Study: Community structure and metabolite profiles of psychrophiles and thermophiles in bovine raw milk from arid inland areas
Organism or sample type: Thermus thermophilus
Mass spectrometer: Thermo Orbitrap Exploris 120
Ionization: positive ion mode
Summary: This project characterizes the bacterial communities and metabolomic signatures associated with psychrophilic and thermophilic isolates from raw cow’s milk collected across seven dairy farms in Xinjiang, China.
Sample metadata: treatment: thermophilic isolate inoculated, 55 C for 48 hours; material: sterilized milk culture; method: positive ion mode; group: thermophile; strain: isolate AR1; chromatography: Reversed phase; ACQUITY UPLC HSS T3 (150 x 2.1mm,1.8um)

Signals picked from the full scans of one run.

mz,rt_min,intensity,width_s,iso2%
681.2120,6.37,7.5e4,2,-
734.5700,6.37,7.3e4,29,-
280.0970,6.37,6.5e4,4,-
706.5354,6.37,6.5e4,5,-
627.4381,6.37,5.9e4,3,-
767.6322,6.37,5.7e4,3,-
317.2106,6.37,5.3e4,3,-
442.3774,6.37,5.1e4,1,-
454.4268,6.38,6.5e4,2,-
373.2012,6.38,6.4e4,2,-
496.4214,6.38,5.3e4,2,-
219.1960,6.38,1.7e5,3,-
323.1471,6.38,8.0e4,6,-
223.1696,6.38,7.9e4,2,-
390.2987,6.38,7.6e4,3,-
469.3145,6.38,7.5e4,4,-
834.5216,6.38,7.4e4,3,-
529.4621,6.38,6.7e4,3,-
145.0498,6.38,6.5e4,1,-
230.2483,6.38,6.3e4,6,-
649.4813,6.38,6.1e4,6,-
251.1646,6.39,3.0e5,3,-
241.1779,6.39,1.7e5,3,-
397.3450,6.39,1.5e5,3,-
219.1384,6.39,7.7e4,3,-
446.3308,6.39,6.1e4,1,-
888.6312,6.39,5.5e4,3,-
374.2672,6.39,3.4e5,2,-
340.3942,6.39,2.6e5,4,-
192.0845,6.39,1.0e5,4,-
337.2358,6.40,3.1e5,3,-
556.4210,6.40,9.5e4,2,-
401.3462,6.40,7.6e4,3,-
708.3974,6.40,6.7e4,4,-
688.4518,6.40,5.9e4,6,-
412.4157,6.40,5.7e4,2,-
296.2953,6.40,1.1e5,5,-
756.5547,6.40,1.8e5,38,-
808.5833,6.40,7.0e4,1,-
628.5009,6.40,6.1e4,2,-
389.2332,6.40,5.8e4,1,-
332.2592,6.41,1.7e5,2,-
447.1001,6.41,1.6e5,3,-
812.6151,6.41,9.7e4,21,-
487.0929,6.41,9.2e4,4,-
231.1245,6.41,7.5e4,14,-
544.3417,6.41,6.6e4,3,-
137.1076,6.41,6.2e4,3,-
787.6698,6.41,2.9e5,59,-
356.3896,6.41,2.1e5,3,-
409.2017,6.41,1.2e5,5,-
207.1383,6.41,8.2e4,1,-
430.0898,6.41,8.1e4,7,-
281.2481,6.41,6.7e4,5,-
388.2565,6.41,6.3e4,2,-
238.2170,6.42,1.0e5,5,-
870.5629,6.42,1.0e5,5,-
421.3412,6.42,8.5e4,4,-
425.2323,6.42,8.3e4,2,-
680.5194,6.42,6.2e4,6,-
310.1139,6.42,5.7e4,3,-
211.1097,6.42,1.8e5,2,-
960.7955,6.42,1.1e5,3,-
177.0549,6.42,1.1e5,2,-
521.1389,6.42,5.7e4,2,-
269.2117,6.43,2.7e5,3,-
468.3856,6.43,2.3e5,3,-
289.1545,6.43,2.3e5,3,-
614.0791,6.43,8.9e4,5,-
155.0470,6.43,6.4e4,2,-
455.3531,6.43,3.7e5,3,-
437.3423,6.43,2.4e5,3,-
627.1027,6.43,8.1e4,2,-
203.1797,6.43,7.8e4,4,-
394.4049,6.44,1.9e5,3,-
600.4700,6.44,7.7e4,12,-
617.5149,6.44,6.8e4,5,-
291.1945,6.44,5.8e4,1,-
439.3582,6.44,5.5e4,1,-
330.0986,6.44,2.4e5,2,-
446.3311,6.44,7.5e4,3,-
427.3219,6.44,6.3e4,5,-
665.5201,6.45,3.8e5,8,-
363.3741,6.45,2.6e5,3,-
318.2411,6.45,2.1e5,4,-
427.3578,6.45,1.3e5,25,-
468.3128,6.45,1.0e5,2,-
337.2749,6.45,8.4e4,15,-
817.6531,6.45,8.0e4,2,-
541.1215,6.45,6.8e4,4,-
772.5846,6.45,6.4e4,7,-
423.2563,6.45,5.7e4,5,-
791.6341,6.45,5.6e4,2,-
296.2589,6.45,2.5e5,4,-
325.3219,6.45,2.4e5,7,-
762.5991,6.45,1.3e5,17,-
682.6355,6.45,9.8e4,14,-
409.3472,6.45,9.2e4,5,-
244.1910,6.45,8.6e4,9,-
501.4288,6.45,8.3e4,5,-
